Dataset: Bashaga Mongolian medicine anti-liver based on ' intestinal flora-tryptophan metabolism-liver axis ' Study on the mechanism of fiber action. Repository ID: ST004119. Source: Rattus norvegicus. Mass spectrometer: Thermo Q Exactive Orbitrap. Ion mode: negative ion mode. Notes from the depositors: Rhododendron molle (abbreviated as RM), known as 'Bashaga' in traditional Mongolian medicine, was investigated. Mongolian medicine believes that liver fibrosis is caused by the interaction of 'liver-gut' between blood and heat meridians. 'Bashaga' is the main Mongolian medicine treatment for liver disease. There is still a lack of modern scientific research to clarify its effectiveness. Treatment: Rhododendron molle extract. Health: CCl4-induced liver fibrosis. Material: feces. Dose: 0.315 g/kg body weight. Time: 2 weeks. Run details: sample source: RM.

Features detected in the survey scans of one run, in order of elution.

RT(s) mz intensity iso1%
157 162.9127 5.8e4 -
157 173.8703 5.0e4 -
157 233.9302 3.7e4 -
157 127.0137 3.6e4 -
157 511.1778 3.3e4 -
157 156.8938 3.1e4 -
157 204.1234 3.0e4 -
159 235.9257 6.2e5 -
159 207.9305 5.5e5 -
159 272.0887 2.1e5 -
159 252.9160 1.8e5 -
159 352.8535 1.2e5 -
159 199.8503 7.4e4 -
159 113.9250 5.7e4 -
159 148.9177 5.1e4 -
159 116.9315 4.6e4 -
159 280.8682 4.4e4 -
159 159.8928 3.9e4 -
159 160.8916 3.6e4 -
161 144.9223 2.9e5 -
161 542.1840 2.0e5 -
161 860.2510 6.4e4 -
161 701.2607 3.9e4 -
163 164.0568 5.0e5 -
163 257.9709 4.7e5 -
163 347.1460 2.7e5 -
163 171.9096 2.5e5 -
163 439.1821 2.1e5 -
163 359.0653 2.0e5 -
163 225.0434 1.8e5 -
163 797.2560 1.7e5 -
163 132.9223 1.6e5 -
163 147.0288 1.5e5 -
163 393.1768 1.5e5 -
163 337.0706 1.4e5 -
163 198.0877 1.4e5 -
163 747.2674 1.4e5 -
163 326.0909 1.2e5 -
163 335.0916 1.2e5 -
163 324.1299 1.2e5 -
163 683.2872 1.1e5 -
163 338.0554 1.1e5 -
163 288.1202 1.1e5 -
163 258.1094 1.0e5 -
163 360.1410 1.0e5 -
163 843.2616 1.0e5 -
163 261.0073 8.4e4 -
163 301.9972 8.0e4 -
163 220.0822 7.0e4 -
163 193.0710 6.8e4 -
163 201.1238 6.4e4 -
163 359.1569 5.2e4 -
163 369.1406 5.1e4 -
165 198.0400 5.6e5 -
165 307.0967 5.0e5 -
165 495.1830 4.8e5 18
165 268.9973 4.6e5 -
165 274.0932 4.6e5 -
165 291.0180 4.6e5 -
165 320.0445 4.0e5 -
165 202.1190 3.7e5 -
165 349.1615 3.7e5 -
165 287.9817 3.4e5 -
165 320.0987 3.3e5 -
165 216.0985 3.3e5 -
165 232.0823 3.1e5 -
165 356.0837 2.9e5 -
165 234.0074 2.6e5 -
165 277.0386 2.6e5 -
165 154.0499 2.6e5 -
165 179.0011 2.5e5 -
165 289.1404 2.5e5 -
165 281.0336 2.5e5 -
165 593.2307 2.4e5 -
165 301.1040 2.3e5 -
165 253.0386 2.2e5 -
165 257.1142 2.2e5 -
165 223.0277 2.2e5 -
165 227.0227 2.2e5 -
165 237.0071 2.1e5 -
165 619.1724 2.1e5 -
165 313.1406 2.1e5 -
165 238.0715 1.9e5 -
165 167.0373 1.9e5 -
165 543.1919 1.8e5 -
165 224.0924 1.8e5 -
165 222.0439 1.7e5 -
165 173.0922 1.7e5 -
165 217.0172 1.6e5 -
165 209.0119 1.5e5 -
165 260.0775 1.5e5 -
165 883.2940 1.5e5 -
165 234.0980 1.4e5 -
165 195.0326 1.4e5 -
165 269.1255 1.4e5 -
165 308.0445 1.3e5 -
165 152.0341 1.3e5 -
165 294.0291 1.3e5 -
165 305.0810 1.3e5 -
165 216.0508 1.2e5 -
165 239.0228 1.2e5 -
165 302.1357 1.2e5 -
165 266.0784 1.2e5 -
165 240.0875 1.2e5 -
165 207.0326 1.1e5 -
165 294.1194 1.1e5 -
165 246.1093 1.1e5 -
165 321.0758 1.1e5 -
165 201.0509 1.1e5 -
165 228.0986 1.0e5 -
165 284.1252 1.0e5 -
165 333.0286 1.0e5 -
165 218.0665 1.0e5 -
165 280.0496 1.0e5 -
165 307.0603 1.0e5 -
165 266.0339 9.7e4 -
165 249.0073 9.6e4 -
165 129.0182 9.3e4 -
165 269.0699 8.1e4 -
165 215.0556 8.1e4 -
165 270.1096 8.1e4 -
165 263.0230 8.1e4 -
165 322.0601 8.0e4 -
165 177.0759 7.9e4 -
165 300.1202 7.8e4 -
165 189.0397 7.8e4 -
165 350.1097 7.8e4 -
165 243.1346 7.8e4 -
165 211.0277 7.5e4 -
165 328.1513 7.4e4 -
165 259.0936 6.9e4 -
165 314.1357 6.6e4 -
165 333.1303 6.6e4 -
165 242.1144 6.5e4 -
165 229.1191 6.4e4 -
165 226.0831 6.3e4 -
165 358.1621 6.2e4 -
165 246.0617 6.2e4 -
165 248.0774 6.1e4 -
165 311.0445 5.8e4 -
165 206.0122 5.7e4 -
165 233.0665 5.7e4 -
165 312.0550 5.5e4 -
165 261.0618 5.4e4 -
165 244.0282 5.3e4 -
165 325.1142 5.2e4 -
165 281.1142 5.0e4 -
165 215.0667 4.8e4 -
165 191.0554 4.7e4 -
165 371.1935 4.4e4 -
165 276.0727 4.4e4 -
167 266.0894 3.8e5 -
167 142.0498 3.2e5 -
167 307.0493 3.0e5 -
167 321.0285 3.0e5 -
167 245.1140 2.6e5 -
167 180.0658 2.5e5 -
167 248.0232 2.4e5 -
167 273.0730 2.3e5 -
167 340.1511 2.2e5 -
167 254.0701 2.1e5 -
167 259.1299 2.0e5 -
167 204.0871 1.9e5 -
167 170.0450 1.9e5 -
167 204.9806 1.7e5 -
167 272.0777 1.5e5 -
167 235.0820 1.3e5 -
167 194.0815 1.1e5 -
167 677.1775 1.1e5 -
167 319.0964 1.0e5 -
167 431.1785 9.6e4 -
167 243.0983 9.5e4 -
167 210.0878 9.4e4 -
167 237.0985 8.9e4 -
167 290.0341 8.6e4 -
167 240.0987 8.4e4 -
167 307.0132 8.1e4 -
167 839.2298 7.6e4 -
167 315.1197 6.5e4 -
167 265.1193 6.4e4 -
167 247.0390 6.4e4 -
167 199.0717 6.1e4 -
167 298.1408 5.5e4 -
167 302.0882 5.4e4 -
167 301.1404 5.2e4 -
167 288.0725 4.8e4 -
167 197.0561 4.7e4 -
167 231.0506 4.6e4 -
167 331.1512 4.4e4 -
169 379.1068 5.8e5 14
169 117.0181 5.0e5 -
169 261.0437 4.1e5 -
169 207.0868 3.3e5 -
169 108.0441 2.9e5 -
169 279.0179 2.3e5 -
169 230.0666 2.2e5 -
169 200.0557 2.2e5 -
169 295.0492 2.1e5 -
169 281.9710 2.1e5 -
169 278.0340 2.0e5 -
